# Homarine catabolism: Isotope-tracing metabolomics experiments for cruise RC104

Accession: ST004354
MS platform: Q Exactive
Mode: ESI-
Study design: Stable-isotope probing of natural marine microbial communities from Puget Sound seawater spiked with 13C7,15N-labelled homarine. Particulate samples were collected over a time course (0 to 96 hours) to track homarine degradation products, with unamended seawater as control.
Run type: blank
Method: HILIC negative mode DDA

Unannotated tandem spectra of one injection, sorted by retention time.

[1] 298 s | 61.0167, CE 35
<m_z>60.9919</m_z>
<rel_int>1000</rel_int>

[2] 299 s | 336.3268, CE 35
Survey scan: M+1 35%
<m_z>58.0285 64.0705 158.9496 186.7799 226.9111 235.9638 254.9062 287.7409 336.3274</m_z>
<rel_int>43 17 18 15 21 15 19 16 1000</rel_int>

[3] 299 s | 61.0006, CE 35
<m_z>60.9919</m_z>
<rel_int>1000</rel_int>

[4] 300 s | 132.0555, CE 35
<m_z>50.0025 50.0326 64.0180 65.0133 67.0290 77.0133 81.0446 91.0290 93.0001 105.0447 112.1164 112.9231 132.0557</m_z>
<rel_int>60 44 85 175 647 85 218 1000 109 324 43 50 786</rel_int>

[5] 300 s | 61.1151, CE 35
<m_z>60.9919</m_z>
<rel_int>1000</rel_int>

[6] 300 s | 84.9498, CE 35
<m_z>68.9551 84.9500</m_z>
<rel_int>54 1000</rel_int>

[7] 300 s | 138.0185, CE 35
<m_z>59.9137 63.9022 79.9443 96.0556 99.8956 103.9190 108.0206 127.1292 138.0186</m_z>
<rel_int>52 57 55 88 67 105 330 56 1000</rel_int>

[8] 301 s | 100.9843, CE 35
<m_z>56.9946 58.0285 60.9919 62.9350 74.9925 75.0944 76.0851</m_z>
<rel_int>1000 364 562 272 675 264 285</rel_int>

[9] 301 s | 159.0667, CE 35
<m_z>59.0128 61.9872 65.0132 74.9926 78.9177 90.0087 91.0289 93.0526 97.0283 106.0397 113.0959 115.0752 118.0402 118.9409 119.0478 132.0557 136.9517 159.0664</m_z>
<rel_int>42 135 195 92 1000 42 55 124 64 214 52 131 125 461 66 294 149 375</rel_int>

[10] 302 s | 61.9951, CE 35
<m_z>60.9919 61.9871 61.9952</m_z>
<rel_int>5 1000 294</rel_int>

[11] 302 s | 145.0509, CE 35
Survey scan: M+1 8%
<m_z>54.9315 99.0802 114.0775 118.0400 145.0508</m_z>
<rel_int>120 123 116 1000 462</rel_int>

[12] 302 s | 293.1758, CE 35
<m_z>61.9871 64.0076 71.0125 146.9646 192.1148 193.1590 218.0944 220.1464 221.1542 235.1336 236.1051 293.1773</m_z>
<rel_int>60 20 69 31 52 28 28 447 1000 26 791 263</rel_int>

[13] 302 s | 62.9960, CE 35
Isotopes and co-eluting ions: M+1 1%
<m_z>62.9961</m_z>
<rel_int>1000</rel_int>

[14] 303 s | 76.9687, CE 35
<m_z>59.9661 59.9841 76.9688</m_z>
<rel_int>38 32 1000</rel_int>

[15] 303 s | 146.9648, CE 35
<m_z>61.9871 105.0446 119.0240</m_z>
<rel_int>1000 27 24</rel_int>

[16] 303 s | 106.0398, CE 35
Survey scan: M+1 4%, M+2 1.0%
<m_z>59.9953 64.0181 65.0133 106.0399</m_z>
<rel_int>14 115 140 1000</rel_int>

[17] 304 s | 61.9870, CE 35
<m_z>61.9871 61.9952</m_z>
<rel_int>1000 275</rel_int>

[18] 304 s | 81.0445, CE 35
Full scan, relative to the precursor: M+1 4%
<m_z>64.0180 65.0133 81.0446</m_z>
<rel_int>58 202 1000</rel_int>

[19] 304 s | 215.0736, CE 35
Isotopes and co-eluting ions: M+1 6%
<m_z>65.9570 66.9649 85.0283 92.0493 93.0527 94.0367 138.0385 139.0419 142.9964 143.0045 143.9998 144.0081 147.0998 149.1155 158.0074 159.0108 171.1017 215.0736</m_z>
<rel_int>117 216 9 31 42 7 30 25 34 7 52 48 94 141 12 28 15 1000</rel_int>

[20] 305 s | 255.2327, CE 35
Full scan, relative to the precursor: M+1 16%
<m_z>255.2328</m_z>
<rel_int>1000</rel_int>

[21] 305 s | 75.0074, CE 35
<m_z>57.2682 58.7929 59.9660 70.1105 71.1065 75.0075</m_z>
<rel_int>40 48 329 44 49 1000</rel_int>

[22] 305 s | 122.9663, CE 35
<m_z>56.9945 58.0286 59.9840 64.0179 65.0133 81.0446 82.0284 82.9528</m_z>
<rel_int>379 121 207 168 196 1000 371 132</rel_int>

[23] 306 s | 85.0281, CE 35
<m_z>68.9550 85.0282</m_z>
<rel_int>963 1000</rel_int>

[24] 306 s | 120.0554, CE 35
<m_z>61.9871 79.0289 103.9189 120.0556</m_z>
<rel_int>81 46 38 1000</rel_int>

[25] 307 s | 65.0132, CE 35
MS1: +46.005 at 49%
<m_z>64.0055 64.9690 65.0133</m_z>
<rel_int>24 16 1000</rel_int>

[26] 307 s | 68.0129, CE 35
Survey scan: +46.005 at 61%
<m_z>50.0024 57.4229 59.6844 61.2968 63.6621 65.9973 66.3949 68.0129</m_z>
<rel_int>356 15 17 17 14 23 18 1000</rel_int>

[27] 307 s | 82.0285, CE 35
<m_z>54.9454 65.9973 66.0085 66.0167 66.9581 82.0286</m_z>
<rel_int>27 123 70 48 64 1000</rel_int>

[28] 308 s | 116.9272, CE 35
<m_z>72.1039 73.0283 90.0085 99.9245 116.9273</m_z>
<rel_int>5 10 32 206 1000</rel_int>

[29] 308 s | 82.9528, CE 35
<m_z>66.9580 82.9529</m_z>
<rel_int>58 1000</rel_int>

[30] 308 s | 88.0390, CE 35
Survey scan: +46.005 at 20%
<m_z>68.9425 81.9349 88.0391</m_z>
<rel_int>193 234 1000</rel_int>

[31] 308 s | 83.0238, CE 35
<m_z>66.9580 83.0238</m_z>
<rel_int>149 1000</rel_int>

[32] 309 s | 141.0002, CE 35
<m_z>50.0266 63.9613 74.9926 95.8751 141.0007</m_z>
<rel_int>44 297 1000 48 299</rel_int>

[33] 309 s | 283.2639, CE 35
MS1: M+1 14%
<m_z>283.2641</m_z>
<rel_int>1000</rel_int>

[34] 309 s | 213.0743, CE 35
<m_z>63.9612 64.9690 65.9684 66.9649 92.0494 93.0334 93.0527 136.0427 137.0462 141.0005 142.0042 146.0967 147.0999 148.1122 149.1155 156.0115 157.0153 213.0780</m_z>
<rel_int>95 209 19 8 33 5 33 28 15 36 42 9 75 14 123 15 21 1000</rel_int>

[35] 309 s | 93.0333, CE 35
<m_z>65.0133 65.0384 65.9973 66.0167 66.0338 71.9508 73.0103 74.9895 76.9689 79.1091 79.8880 93.0333</m_z>
<rel_int>35 18 23 6 7 6 45 51 6 5 6 1000</rel_int>

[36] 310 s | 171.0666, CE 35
<m_z>65.0132 81.0446 89.0133 96.9588 105.0444 106.0398 127.0753 127.1118 129.0446 130.0398 144.0556 152.9852 171.0667</m_z>
<rel_int>338 77 214 262 227 70 84 51 119 134 357 38 1000</rel_int>

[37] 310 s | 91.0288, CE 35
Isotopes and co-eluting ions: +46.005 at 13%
<m_z>50.0024 57.9776 59.0760 59.9661 64.0181 64.9430 65.0133 74.9896 75.9610 82.8693 91.0289</m_z>
<rel_int>251 11 16 30 39 13 15 206 32 12 1000</rel_int>

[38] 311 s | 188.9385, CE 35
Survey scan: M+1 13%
<m_z>56.9946 59.9841 61.9871 65.0133 82.0400 83.0490 102.0548 106.0399 120.0558 120.0947 128.0789 128.8832 145.9192 147.0667 162.9592 171.0658 188.9387</m_z>
<rel_int>825 173 48 50 42 33 35 64 40 28 28 34 26 123 44 35 1000</rel_int>

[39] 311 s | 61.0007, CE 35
<m_z>60.9919</m_z>
<rel_int>1000</rel_int>

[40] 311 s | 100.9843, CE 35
<m_z>56.9946 58.0285 60.9918 74.9925</m_z>
<rel_int>1000 269 258 561</rel_int>

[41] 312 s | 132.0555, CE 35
<m_z>64.0181 65.0133 67.0289 68.9582 77.0133 81.0445 91.0289 93.0002 102.8823 105.0446 114.0478 124.9676 132.0556</m_z>
<rel_int>60 170 626 43 63 224 1000 69 39 338 47 45 936</rel_int>

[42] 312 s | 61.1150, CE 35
<m_z>60.9919</m_z>
<rel_int>1000</rel_int>

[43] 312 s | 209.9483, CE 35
<m_z>61.9871 63.9612 64.9690 141.0005 156.0115 209.9485</m_z>
<rel_int>1000 31 29 150 123 427</rel_int>

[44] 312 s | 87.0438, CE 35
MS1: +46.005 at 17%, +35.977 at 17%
<m_z>52.3297 54.9196 58.7882 61.1552 87.0439</m_z>
<rel_int>38 38 47 36 1000</rel_int>

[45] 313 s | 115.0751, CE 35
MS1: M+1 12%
<m_z>71.0126 71.0490 71.0702 73.0395 78.9468 79.0347 79.0519 115.0753</m_z>
<rel_int>81 162 47 110 53 42 53 1000</rel_int>

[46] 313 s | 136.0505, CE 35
<m_z>58.0840 65.9973 72.0460 118.0398 124.8652 136.0506</m_z>
<rel_int>440 655 483 594 562 1000</rel_int>

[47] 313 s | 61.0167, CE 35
<m_z>60.9919</m_z>
<rel_int>1000</rel_int>

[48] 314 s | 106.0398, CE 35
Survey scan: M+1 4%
<m_z>51.0441 54.0398 59.9953 64.0180 65.0133 72.9934 106.0399</m_z>
<rel_int>9 10 18 98 149 9 1000</rel_int>

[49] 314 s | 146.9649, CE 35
<m_z>61.9871</m_z>
<rel_int>1000</rel_int>

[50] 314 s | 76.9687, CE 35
<m_z>59.9661 59.9841 76.9688</m_z>
<rel_int>38 45 1000</rel_int>

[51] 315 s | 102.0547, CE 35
<m_z>53.9553 61.9871 62.8917 73.0283 102.0548</m_z>
<rel_int>57 585 61 780 1000</rel_int>

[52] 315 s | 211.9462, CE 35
<m_z>63.9612 64.9690 92.0493 93.0333 134.0273 136.0427 141.0006 146.0966 148.1122 156.0115</m_z>
<rel_int>458 1000 278 57 42 226 439 413 610 225</rel_int>

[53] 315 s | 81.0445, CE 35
<m_z>64.0180 65.0133 81.0446</m_z>
<rel_int>51 168 1000</rel_int>

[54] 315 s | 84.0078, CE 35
<m_z>57.0333 79.0032 79.9605 79.9629</m_z>
<rel_int>1000 559 480 536</rel_int>

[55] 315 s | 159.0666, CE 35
<m_z>59.0127 61.9871 65.0134 65.9974 74.9928 78.9177 90.0087 91.0289 93.0528 106.0400 113.0959 115.0753 118.0401 118.9411 119.0480 132.0557 136.9518 159.0666</m_z>
<rel_int>48 349 281 44 40 1000 56 77 116 222 51 117 139 128 104 214 40 408</rel_int>

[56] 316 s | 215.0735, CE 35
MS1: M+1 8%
<m_z>64.9690 65.9570 66.9648 92.0493 93.0527 138.0385 139.0420 142.9964 143.9999 144.0079 147.0999 149.1156 153.0915 158.0069 159.0108 171.1021 186.8971 215.0736</m_z>
<rel_int>8 111 226 29 46 31 16 31 50 43 75 145 9 13 24 10 9 1000</rel_int>

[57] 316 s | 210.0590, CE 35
<m_z>61.9872 141.0007 156.0116 210.0590</m_z>
<rel_int>1000 32 29 40</rel_int>

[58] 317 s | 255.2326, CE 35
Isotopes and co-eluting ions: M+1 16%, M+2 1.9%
<m_z>255.2328</m_z>
<rel_int>1000</rel_int>

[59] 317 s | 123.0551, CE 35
<m_z>56.9946 58.0286 65.0134 81.0446 82.0286 82.0400 123.0553</m_z>
<rel_int>151 214 141 1000 342 96 833</rel_int>

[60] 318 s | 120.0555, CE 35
<m_z>61.9871 62.0657 65.9972 72.8828 79.0290 93.0334 103.9190 120.0556</m_z>
<rel_int>117 22 38 21 28 21 27 1000</rel_int>

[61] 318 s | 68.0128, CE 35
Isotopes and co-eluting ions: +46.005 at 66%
<m_z>50.0024 61.0098 61.7582 65.9972 68.0129</m_z>
<rel_int>422 15 14 41 1000</rel_int>

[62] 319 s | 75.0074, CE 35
<m_z>58.5364 58.5822 59.9661 69.2403 69.3204 72.3250 72.9684 75.0075</m_z>
<rel_int>40 46 315 41 39 48 42 1000</rel_int>

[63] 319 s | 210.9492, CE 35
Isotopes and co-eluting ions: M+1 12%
<m_z>61.9872 63.9612 64.9691 92.0493 93.0333 134.0271 136.0428 141.0006 146.0966 148.1123 156.0116 210.9494</m_z>
<rel_int>1000 330 643 186 28 24 142 251 249 379 137 378</rel_int>

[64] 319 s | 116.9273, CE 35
<m_z>66.8998 71.0488 73.0282 90.0085 99.9246 116.9274</m_z>
<rel_int>9 8 22 44 205 1000</rel_int>

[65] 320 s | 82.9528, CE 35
<m_z>66.9580 82.9529</m_z>
<rel_int>55 1000</rel_int>

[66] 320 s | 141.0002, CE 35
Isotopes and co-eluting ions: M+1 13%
<m_z>54.9003 63.9612 74.9926 77.9213 80.9480 93.0331 95.0555 111.0470 135.1145 141.0005</m_z>
<rel_int>72 503 1000 67 68 80 66 89 77 376</rel_int>

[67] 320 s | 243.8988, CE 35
<m_z>61.9871 197.9058 243.8990</m_z>
<rel_int>1000 257 279</rel_int>

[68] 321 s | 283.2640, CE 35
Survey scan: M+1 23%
<m_z>283.2643</m_z>
<rel_int>1000</rel_int>

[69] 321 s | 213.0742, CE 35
<m_z>63.9612 64.9691 65.9685 66.9649 92.0494 93.0527 136.0428 137.0464 141.0006 142.0042 146.0965 147.0999 148.1125 149.1156 156.0115 157.0154 213.0781</m_z>
<rel_int>100 203 13 10 28 35 28 17 39 45 9 66 11 124 14 21 1000</rel_int>

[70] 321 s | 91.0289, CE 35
<m_z>50.0024 53.9930 54.8951 59.9660 61.9617 64.0055 64.0180 65.0133 74.0166 74.9586 74.9895 75.9610 91.0289</m_z>
<rel_int>250 13 12 35 12 22 64 31 13 14 198 40 1000</rel_int>

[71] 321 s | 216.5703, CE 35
<m_z>69.1022 78.9072 112.9832 144.0083 145.0115</m_z>
<rel_int>378 452 426 1000 545</rel_int>

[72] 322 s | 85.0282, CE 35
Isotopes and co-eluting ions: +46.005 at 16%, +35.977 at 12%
<m_z>68.9550 85.0282</m_z>
<rel_int>540 1000</rel_int>

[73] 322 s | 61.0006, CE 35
<m_z>60.9919</m_z>
<rel_int>1000</rel_int>

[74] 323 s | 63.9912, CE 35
<m_z>63.9612 63.9914</m_z>
<rel_int>8 1000</rel_int>
